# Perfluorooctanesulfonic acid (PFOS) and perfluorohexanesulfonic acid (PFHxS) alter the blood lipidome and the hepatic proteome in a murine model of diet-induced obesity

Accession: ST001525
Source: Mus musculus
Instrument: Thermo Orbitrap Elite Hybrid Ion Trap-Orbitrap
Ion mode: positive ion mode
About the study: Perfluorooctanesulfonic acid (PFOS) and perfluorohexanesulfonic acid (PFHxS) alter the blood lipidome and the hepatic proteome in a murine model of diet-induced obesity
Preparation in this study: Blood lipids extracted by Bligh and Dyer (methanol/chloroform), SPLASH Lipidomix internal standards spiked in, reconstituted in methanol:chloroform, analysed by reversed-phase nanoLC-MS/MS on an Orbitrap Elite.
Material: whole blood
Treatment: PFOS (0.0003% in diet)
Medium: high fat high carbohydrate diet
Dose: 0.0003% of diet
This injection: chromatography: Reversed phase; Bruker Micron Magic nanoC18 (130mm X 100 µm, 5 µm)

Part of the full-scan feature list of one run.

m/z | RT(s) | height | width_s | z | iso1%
369.086 | 2702 | 1.7e4 | 25 | - | -
565.565 | 2702 | 1.4e4 | 25 | 2 | 43
690.157 | 2706 | 1.8e4 | 74 | - | -
783.165 | 2719 | 2.2e4 | 37 | 1 | 63
689.157 | 2723 | 2.8e4 | 68 | - | -
543.099 | 2731 | 1.0e5 | 29 | 1 | 34
521.118 | 2734 | 6.6e4 | 33 | 1 | 30
964.251 | 2748 | 2.7e5 | 142 | 1 | 86
1003.242 | 2748 | 7.6e4 | 65 | 1 | 88
998.286 | 2748 | 2.7e4 | 130 | 1 | 85
617.117 | 2812 | 3.5e4 | 48 | 1 | 42
707.168 | 2834 | 4.6e5 | 52 | 1 | 65
446.120 | 2834 | 3.2e5 | 56 | - | -
447.117 | 2834 | 1.8e5 | 38 | 1 | 18
702.213 | 2834 | 8.8e4 | 43 | 1 | 57
663.453 | 2859 | 9.6e4 | 33 | 1 | 41
764.572 | 2859 | 3.3e4 | 33 | 1 | 43
607.390 | 2859 | 2.7e4 | 40 | 1 | 38
857.184 | 2907 | 3.5e4 | 26 | 1 | 66
369.122 | 2935 | 2.8e4 | 66 | - | -
355.070 | 2941 | 8.2e6 | 82 | - | -
358.067 | 2941 | 2.9e5 | 94 | - | -
889.232 | 2958 | 3.6e6 | 48 | 1 | 85
595.137 | 2958 | 4.9e5 | 29 | 1 | 44
924.268 | 2958 | 4.3e5 | 28 | 1 | 81
873.200 | 2958 | 3.1e5 | 41 | 1 | 80
651.144 | 2958 | 2.7e5 | 64 | 1 | 48
667.175 | 2958 | 5.2e4 | 88 | 1 | 58
1299.315 | 2958 | 4.8e4 | 21 | 1 | 123
650.178 | 2958 | 3.0e4 | 28 | 1 | 48
1335.342 | 2958 | 2.7e4 | 77 | - | -
1333.342 | 2958 | 2.5e4 | 69 | - | -
1155.277 | 2958 | 2.5e4 | 21 | - | -
1008.361 | 2958 | 1.6e4 | 29 | 1 | 87
929.223 | 2962 | 1.4e6 | 25 | 1 | 87
911.212 | 2962 | 1.0e5 | 17 | 1 | 75
1225.297 | 2962 | 9.4e4 | 21 | 1 | 106
906.257 | 2962 | 8.2e4 | 25 | 1 | 77
1229.296 | 2962 | 4.3e4 | 21 | 1 | 50
1133.267 | 2962 | 4.1e4 | 29 | 1 | 101
